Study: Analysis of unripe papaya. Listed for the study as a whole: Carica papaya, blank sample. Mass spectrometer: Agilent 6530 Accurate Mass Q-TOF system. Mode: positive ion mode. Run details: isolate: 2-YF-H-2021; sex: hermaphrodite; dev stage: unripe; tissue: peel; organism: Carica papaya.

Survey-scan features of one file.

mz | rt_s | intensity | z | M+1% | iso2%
139.965 | 207 | 1.7e3 | - | - | -
154.967 | 208 | 1.2e3 | - | - | -
154.998 | 208 | 1.2e3 | - | - | -
111.984 | 208 | 1.7e3 | - | - | -
129.969 | 208 | 1.2e3 | - | - | -
193.932 | 210 | 1.4e3 | - | - | -
77.501 | 211 | 1.2e3 | - | - | -
172.973 | 211 | 1.6e3 | - | - | -
182.982 | 211 | 2.9e3 | - | - | -
156.972 | 211 | 1.2e3 | - | - | -
159.969 | 212 | 1.4e3 | - | - | -
139.969 | 214 | 1.3e3 | - | - | -
114.982 | 214 | 1.8e3 | - | - | -
143.030 | 214 | 1.4e3 | - | - | -
172.970 | 214 | 1.2e3 | - | - | -
113.965 | 215 | 1.9e3 | - | - | -
172.974 | 215 | 1.4e3 | - | - | -
99.968 | 216 | 1.2e3 | - | - | -
249.997 | 217 | 1.3e3 | - | - | -
182.982 | 217 | 2.9e3 | - | - | -
186.960 | 217 | 1.7e3 | - | - | -
191.954 | 217 | 1.2e3 | - | - | -
159.968 | 218 | 1.5e3 | - | - | -
98.012 | 218 | 1.2e3 | - | - | -
77.502 | 219 | 1.5e3 | - | - | -
156.972 | 220 | 1.3e3 | - | - | -
143.959 | 220 | 1.2e3 | - | - | -
172.969 | 221 | 1.2e3 | - | - | -
100.936 | 221 | 1.2e3 | - | - | -
146.081 | 221 | 1.6e3 | - | - | -
131.928 | 221 | 1.2e3 | - | - | -
186.958 | 222 | 1.5e3 | - | - | -
142.962 | 223 | 1.9e3 | - | - | -
129.969 | 223 | 1.2e3 | - | - | -
156.969 | 224 | 1.2e3 | - | - | -
112.959 | 224 | 1.9e3 | - | - | -
149.044 | 225 | 1.2e3 | - | - | -
116.978 | 225 | 1.2e3 | - | - | -
70.958 | 227 | 1.3e3 | - | - | -
186.959 | 227 | 1.8e3 | - | - | -
172.974 | 227 | 1.3e3 | - | - | -
200.000 | 228 | 1.9e3 | - | - | -
249.992 | 228 | 1.3e3 | - | - | -
77.501 | 229 | 1.2e3 | - | - | -
112.957 | 229 | 2.0e3 | - | - | -
193.930 | 229 | 1.3e3 | - | - | -
186.963 | 229 | 1.4e3 | - | - | -
100.936 | 229 | 1.3e3 | - | - | -
139.966 | 230 | 1.4e3 | - | - | -
142.963 | 230 | 1.6e3 | - | - | -
249.995 | 231 | 1.6e3 | - | - | -
186.960 | 232 | 1.6e3 | - | - | -
140.956 | 233 | 2.4e3 | - | - | -
131.931 | 233 | 1.6e3 | - | - | -
176.929 | 233 | 1.6e3 | - | - | -
109.944 | 234 | 1.4e3 | - | - | -
142.960 | 234 | 1.6e3 | - | - | -
159.968 | 234 | 1.3e3 | - | - | -
143.961 | 235 | 1.3e3 | - | - | -
99.926 | 235 | 1.2e3 | - | - | -
200.000 | 236 | 1.8e3 | - | - | -
126.966 | 236 | 1.4e3 | - | - | -
959.963 | 237 | 1.6e3 | - | - | -
99.930 | 238 | 1.2e3 | - | - | -
112.957 | 238 | 1.9e3 | - | - | -
100.936 | 238 | 1.2e3 | - | - | -
172.972 | 239 | 1.4e3 | - | - | -
109.944 | 240 | 1.5e3 | - | - | -
175.016 | 240 | 1.2e3 | - | - | -
129.969 | 240 | 1.6e3 | - | - | -
139.966 | 241 | 1.6e3 | - | - | -
249.993 | 241 | 1.5e3 | - | - | -
186.959 | 242 | 1.7e3 | - | - | -
124.963 | 243 | 1.2e3 | - | - | -
143.959 | 243 | 1.2e3 | - | - | -
139.968 | 243 | 1.4e3 | - | - | -
140.956 | 244 | 2.6e3 | - | - | -
186.961 | 244 | 1.8e3 | - | - | -
100.933 | 244 | 1.5e3 | - | - | -
154.966 | 244 | 1.2e3 | - | - | -
172.976 | 244 | 1.3e3 | - | - | -
99.926 | 245 | 1.2e3 | - | - | -
89.940 | 245 | 1.2e3 | - | - | -
140.952 | 246 | 2.3e3 | - | - | -
126.965 | 246 | 1.4e3 | - | - | -
249.994 | 246 | 1.6e3 | - | - | -
172.971 | 246 | 1.4e3 | - | - | -
114.981 | 247 | 1.6e3 | - | - | -
116.977 | 247 | 1.3e3 | - | - | -
142.962 | 247 | 2.1e3 | - | - | -
143.961 | 247 | 1.2e3 | - | - | -
131.930 | 247 | 1.5e3 | - | - | -
159.968 | 248 | 1.5e3 | - | - | -
99.967 | 248 | 1.2e3 | - | - | -
140.955 | 249 | 2.5e3 | - | - | -
193.930 | 249 | 1.3e3 | - | - | -
139.964 | 250 | 1.6e3 | - | - | -
159.968 | 250 | 1.3e3 | - | - | -
172.974 | 251 | 1.3e3 | - | - | -
99.969 | 251 | 1.2e3 | - | - | -
100.934 | 252 | 1.4e3 | - | - | -
130.965 | 253 | 2.9e3 | - | - | -
199.998 | 254 | 1.7e3 | - | - | -
249.995 | 254 | 1.6e3 | - | - | -
122.053 | 255 | 2.8e3 | - | - | -
140.952 | 255 | 2.2e3 | - | - | -
149.044 | 256 | 1.2e3 | - | - | -
252.123 | 257 | 2.3e3 | - | - | -
186.959 | 257 | 1.8e3 | - | - | -
77.502 | 257 | 1.4e3 | - | - | -
99.968 | 258 | 1.5e3 | - | - | -
139.968 | 258 | 1.4e3 | - | - | -
159.968 | 258 | 1.3e3 | - | - | -
109.944 | 259 | 1.3e3 | - | - | -
140.954 | 259 | 2.3e3 | - | - | -
186.957 | 260 | 1.6e3 | - | - | -
200.000 | 261 | 1.7e3 | - | - | -
176.932 | 262 | 1.3e3 | - | - | -
114.982 | 262 | 1.5e3 | - | - | -
176.930 | 262 | 1.7e3 | - | - | -
172.974 | 263 | 1.2e3 | - | - | -
131.931 | 264 | 1.2e3 | - | - | -
139.965 | 265 | 1.5e3 | - | - | -
156.971 | 266 | 1.3e3 | - | - | -
172.975 | 266 | 1.3e3 | - | - | -
139.969 | 267 | 1.2e3 | - | - | -
172.970 | 267 | 1.3e3 | - | - | -
131.930 | 269 | 1.3e3 | - | - | -
199.998 | 269 | 1.9e3 | - | - | -
113.963 | 269 | 2.5e3 | - | - | -
149.044 | 269 | 1.2e3 | - | - | -
143.960 | 269 | 1.3e3 | - | - | -
191.952 | 269 | 1.3e3 | - | - | -
249.995 | 270 | 1.5e3 | - | - | -
176.930 | 271 | 2.0e3 | - | - | -
139.965 | 271 | 1.4e3 | - | - | -
100.933 | 272 | 1.3e3 | - | - | -
200.001 | 273 | 1.8e3 | - | - | -
142.960 | 273 | 1.7e3 | - | - | -
186.960 | 274 | 1.9e3 | - | - | -
114.980 | 275 | 1.7e3 | - | - | -
139.970 | 275 | 1.3e3 | - | - | -
159.967 | 275 | 1.4e3 | - | - | -
122.053 | 275 | 2.8e3 | - | - | -
116.977 | 276 | 1.2e3 | - | - | -
139.965 | 277 | 1.6e3 | - | - | -
959.964 | 278 | 1.8e3 | - | - | -
91.054 | 278 | 1.3e3 | - | - | -
191.955 | 278 | 1.3e3 | - | - | -
186.957 | 278 | 1.6e3 | - | - | -
131.930 | 279 | 1.2e3 | - | - | -
108.081 | 279 | 1.4e3 | - | - | -
154.966 | 279 | 1.4e3 | - | - | -
130.086 | 280 | 1.2e3 | - | - | -
186.961 | 281 | 1.8e3 | - | - | -
129.970 | 282 | 1.2e3 | - | - | -
159.965 | 283 | 1.2e3 | - | - | -
130.084 | 284 | 1.2e3 | - | - | -
172.974 | 284 | 1.2e3 | - | - | -
249.997 | 284 | 1.4e3 | - | - | -
142.962 | 285 | 1.8e3 | - | - | -
100.938 | 285 | 1.3e3 | - | - | -
109.944 | 286 | 1.4e3 | - | - | -
159.969 | 286 | 1.2e3 | - | - | -
176.932 | 286 | 1.6e3 | - | - | -
199.999 | 287 | 1.7e3 | - | - | -
694.140 | 288 | 1.2e3 | - | - | -
116.978 | 288 | 1.4e3 | - | - | -
100.938 | 289 | 1.1e3 | - | - | -
249.996 | 289 | 1.3e3 | - | - | -
156.969 | 290 | 1.2e3 | - | - | -
149.043 | 291 | 1.3e3 | - | - | -
143.959 | 291 | 1.3e3 | - | - | -
186.961 | 292 | 1.7e3 | - | - | -
172.974 | 292 | 1.2e3 | - | - | -
100.934 | 292 | 1.4e3 | - | - | -
159.968 | 293 | 1.3e3 | - | - | -
959.964 | 293 | 1.6e3 | - | - | -
131.932 | 293 | 1.2e3 | - | - | -
140.957 | 293 | 1.8e3 | - | - | -
186.958 | 294 | 1.2e3 | - | - | -
111.984 | 294 | 1.7e3 | - | - | -
131.929 | 294 | 1.3e3 | - | - | -
139.965 | 295 | 1.5e3 | - | - | -
249.997 | 296 | 1.4e3 | - | - | -
175.016 | 297 | 1.2e3 | - | - | -
156.971 | 298 | 1.2e3 | - | - | -
139.968 | 298 | 1.3e3 | - | - | -
109.944 | 298 | 1.2e3 | - | - | -
140.954 | 299 | 2.0e3 | - | - | -
149.043 | 299 | 1.2e3 | - | - | -
270.135 | 300 | 2.0e3 | - | - | -
89.940 | 301 | 1.2e3 | - | - | -
98.981 | 301 | 2.3e3 | - | - | -
199.999 | 302 | 1.9e3 | - | - | -
186.963 | 304 | 1.4e3 | - | - | -
100.938 | 304 | 1.2e3 | - | - | -
159.971 | 304 | 1.2e3 | - | - | -
156.971 | 305 | 1.3e3 | - | - | -
154.967 | 305 | 1.3e3 | - | - | -
172.974 | 306 | 1.3e3 | - | - | -
249.993 | 306 | 1.5e3 | - | - | -
142.962 | 307 | 1.9e3 | - | - | -
139.965 | 307 | 1.7e3 | - | - | -
959.962 | 307 | 1.5e3 | - | - | -
99.926 | 307 | 1.2e3 | - | - | -
186.965 | 308 | 1.4e3 | - | - | -
100.934 | 308 | 1.4e3 | - | - | -
114.982 | 309 | 1.7e3 | - | - | -
249.998 | 310 | 1.4e3 | - | - | -
191.954 | 310 | 1.3e3 | - | - | -
139.966 | 311 | 1.5e3 | - | - | -
186.960 | 311 | 1.5e3 | - | - | -
172.973 | 312 | 1.3e3 | - | - | -
112.957 | 312 | 1.8e3 | - | - | -
149.045 | 313 | 1.5e3 | - | - | -
140.956 | 313 | 2.5e3 | - | - | -
249.994 | 313 | 2.0e3 | - | - | -
114.981 | 313 | 1.6e3 | - | - | -
100.933 | 314 | 1.3e3 | - | - | -
182.983 | 314 | 2.9e3 | - | - | -
129.970 | 315 | 1.2e3 | - | - | -
159.967 | 317 | 1.3e3 | - | - | -
186.962 | 318 | 1.6e3 | - | - | -
133.067 | 318 | 1.3e3 | - | - | -
112.958 | 319 | 1.4e3 | - | - | -
100.933 | 319 | 1.3e3 | - | - | -
98.980 | 320 | 2.0e3 | - | - | -
99.968 | 320 | 1.3e3 | - | - | -
191.953 | 322 | 1.2e3 | - | - | -
131.929 | 322 | 1.2e3 | - | - | -
139.968 | 322 | 1.3e3 | - | - | -
199.999 | 323 | 1.7e3 | - | - | -
186.961 | 323 | 1.5e3 | - | - | -
182.980 | 324 | 2.3e3 | - | - | -
98.980 | 324 | 1.7e3 | - | - | -
139.965 | 324 | 1.4e3 | - | - | -
140.955 | 325 | 2.0e3 | - | - | -
100.935 | 325 | 1.2e3 | - | - | -
131.931 | 326 | 1.2e3 | - | - | -
129.969 | 326 | 1.2e3 | - | - | -
176.930 | 326 | 2.6e3 | - | - | -
156.969 | 326 | 1.5e3 | - | - | -
114.982 | 328 | 1.6e3 | - | - | -
142.959 | 328 | 1.8e3 | - | - | -
131.930 | 329 | 1.3e3 | - | - | -
70.958 | 329 | 1.3e3 | - | - | -
159.969 | 330 | 1.2e3 | - | - | -
139.970 | 331 | 1.3e3 | - | - | -
122.053 | 332 | 2.5e3 | - | - | -
172.971 | 332 | 1.2e3 | - | - | -
249.996 | 332 | 1.9e3 | - | - | -
186.961 | 333 | 1.5e3 | - | - | -
182.982 | 334 | 2.9e3 | - | - | -
959.964 | 335 | 1.8e3 | - | - | -
122.054 | 336 | 2.2e3 | - | - | -
139.965 | 336 | 1.6e3 | - | - | -
100.934 | 336 | 1.3e3 | - | - | -
176.030 | 337 | 1.2e3 | - | - | -
142.962 | 337 | 2.0e3 | - | - | -
156.970 | 338 | 1.3e3 | - | - | -
200.000 | 339 | 2.0e3 | - | - | -
98.980 | 339 | 1.5e3 | - | - | -
191.952 | 341 | 1.3e3 | - | - | -
270.133 | 342 | 1.5e3 | - | - | -
70.958 | 342 | 1.2e3 | - | - | -
159.967 | 343 | 1.4e3 | - | - | -
176.930 | 343 | 2.4e3 | - | - | -
191.954 | 343 | 1.2e3 | - | - | -
112.957 | 344 | 1.9e3 | - | - | -
99.967 | 345 | 1.1e3 | - | - | -
156.974 | 346 | 1.4e3 | - | - | -
140.955 | 346 | 1.8e3 | - | - | -
270.135 | 346 | 1.5e3 | - | - | -
143.959 | 347 | 1.5e3 | - | - | -
159.969 | 348 | 1.2e3 | - | - | -
172.972 | 348 | 1.3e3 | - | - | -
249.995 | 349 | 1.9e3 | - | - | -
114.981 | 349 | 1.6e3 | - | - | -
186.960 | 349 | 1.8e3 | - | - | -
124.962 | 351 | 1.1e3 | - | - | -
156.971 | 352 | 1.5e3 | - | - | -
140.954 | 353 | 2.2e3 | - | - | -
100.934 | 353 | 1.3e3 | - | - | -
114.983 | 354 | 1.2e3 | - | - | -
98.978 | 355 | 1.4e3 | - | - | -
159.966 | 355 | 1.4e3 | - | - | -
139.965 | 356 | 1.4e3 | - | - | -
149.045 | 356 | 2.2e3 | - | - | -
159.968 | 357 | 1.5e3 | - | - | -
131.928 | 357 | 1.8e3 | - | - | -
959.964 | 357 | 1.8e3 | - | - | -
139.968 | 358 | 1.1e3 | - | - | -
109.944 | 359 | 1.2e3 | - | - | -
249.993 | 359 | 1.8e3 | - | - | -
270.132 | 359 | 1.2e3 | - | - | -
139.963 | 360 | 1.4e3 | - | - | -
112.959 | 361 | 1.9e3 | - | - | -
131.930 | 363 | 1.6e3 | - | - | -
121.138 | 364 | 1.7e3 | - | - | -
249.996 | 364 | 1.7e3 | - | - | -
199.999 | 364 | 1.8e3 | - | - | -
186.959 | 364 | 1.6e3 | - | - | -
100.938 | 365 | 1.2e3 | - | - | -
139.965 | 365 | 1.5e3 | - | - | -
98.980 | 366 | 1.8e3 | - | - | -
114.981 | 366 | 1.7e3 | - | - | -
142.964 | 366 | 1.5e3 | - | - | -
172.975 | 366 | 1.1e3 | - | - | -
172.972 | 367 | 1.2e3 | - | - | -
103.054 | 368 | 1.9e3 | - | - | -
98.981 | 368 | 1.8e3 | - | - | -
116.979 | 368 | 1.2e3 | - | - | -
140.954 | 369 | 2.1e3 | - | - | -
199.999 | 369 | 1.8e3 | - | - | -
249.993 | 370 | 1.5e3 | - | - | -
186.961 | 371 | 1.6e3 | - | - | -
156.971 | 372 | 1.3e3 | - | - | -
191.953 | 372 | 1.3e3 | - | - | -
131.930 | 372 | 1.4e3 | - | - | -
98.976 | 373 | 1.2e3 | - | - | -
133.068 | 373 | 1.2e3 | - | - | -
140.956 | 375 | 1.8e3 | - | - | -
98.981 | 375 | 1.4e3 | - | - | -
182.983 | 376 | 3.0e3 | - | - | -
186.963 | 376 | 1.2e3 | - | - | -
186.959 | 378 | 1.6e3 | - | - | -
114.982 | 380 | 1.6e3 | - | - | -
159.968 | 380 | 1.2e3 | - | - | -
149.046 | 380 | 2.0e3 | - | - | -
191.953 | 381 | 1.5e3 | - | - | -
249.995 | 382 | 2.0e3 | - | - | -
111.985 | 382 | 1.6e3 | - | - | -
172.972 | 383 | 1.3e3 | - | - | -
159.968 | 383 | 1.3e3 | - | - | -
249.995 | 384 | 1.8e3 | - | - | -
186.961 | 384 | 1.3e3 | - | - | -
186.960 | 387 | 1.6e3 | - | - | -
143.959 | 387 | 1.2e3 | - | - | -
139.965 | 388 | 1.6e3 | - | - | -
98.979 | 389 | 1.5e3 | - | - | -
129.969 | 389 | 1.3e3 | - | - | -
272.184 | 390 | 2.5e3 | - | - | -
156.970 | 391 | 1.3e3 | - | - | -
149.046 | 392 | 1.8e3 | - | - | -
186.966 | 392 | 1.3e3 | - | - | -
142.962 | 392 | 1.5e3 | - | - | -
98.979 | 394 | 1.4e3 | - | - | -
159.968 | 394 | 1.3e3 | - | - | -
272.187 | 395 | 1.8e3 | - | - | -
186.961 | 395 | 1.7e3 | - | - | -
176.025 | 395 | 1.2e3 | - | - | -
143.959 | 395 | 1.2e3 | - | - | -
111.984 | 396 | 1.4e3 | - | - | -
182.982 | 397 | 2.6e3 | - | - | -
159.969 | 398 | 1.2e3 | - | - | -
98.980 | 398 | 1.6e3 | - | - | -
186.958 | 398 | 1.6e3 | - | - | -
77.501 | 398 | 1.3e3 | - | - | -
959.964 | 399 | 1.7e3 | - | - | -
694.140 | 399 | 1.3e3 | - | - | -
129.969 | 400 | 1.2e3 | - | - | -
149.044 | 400 | 2.2e3 | - | - | -
142.962 | 400 | 1.9e3 | - | - | -
249.995 | 400 | 1.9e3 | - | - | -
139.967 | 400 | 1.6e3 | - | - | -
130.004 | 400 | 1.2e3 | - | - | -
114.982 | 401 | 1.6e3 | - | - | -
112.957 | 402 | 2.0e3 | - | - | -
100.934 | 403 | 1.6e3 | - | - | -
131.930 | 403 | 1.6e3 | - | - | -
130.925 | 403 | 1.2e3 | - | - | -
154.966 | 404 | 1.2e3 | - | - | -
204.984 | 404 | 1.2e3 | - | - | -
272.186 | 405 | 1.2e3 | - | - | -
117.935 | 405 | 1.7e3 | - | - | -
111.985 | 406 | 1.5e3 | - | - | -
186.960 | 407 | 1.8e3 | - | - | -
98.980 | 408 | 1.7e3 | - | - | -
176.930 | 409 | 2.4e3 | - | - | -
112.957 | 409 | 1.6e3 | - | - | -
191.955 | 410 | 1.2e3 | - | - | -
186.962 | 411 | 1.2e3 | - | - | -
189.965 | 412 | 1.2e3 | - | - | -
130.925 | 414 | 1.2e3 | - | - | -
186.964 | 414 | 1.2e3 | - | - | -
159.969 | 414 | 1.3e3 | - | - | -
156.971 | 414 | 1.3e3 | - | - | -
98.982 | 416 | 1.5e3 | - | - | -
515.149 | 416 | 1.2e3 | - | - | -
159.971 | 416 | 1.2e3 | - | - | -
112.960 | 416 | 1.5e3 | - | - | -
186.961 | 418 | 1.5e3 | - | - | -
959.964 | 419 | 1.7e3 | - | - | -
694.138 | 419 | 1.3e3 | - | - | -
112.958 | 420 | 1.6e3 | - | - | -
191.953 | 421 | 1.4e3 | - | - | -
133.067 | 422 | 1.6e3 | - | - | -
159.970 | 422 | 1.6e3 | - | - | -
199.999 | 422 | 2.2e3 | - | - | -
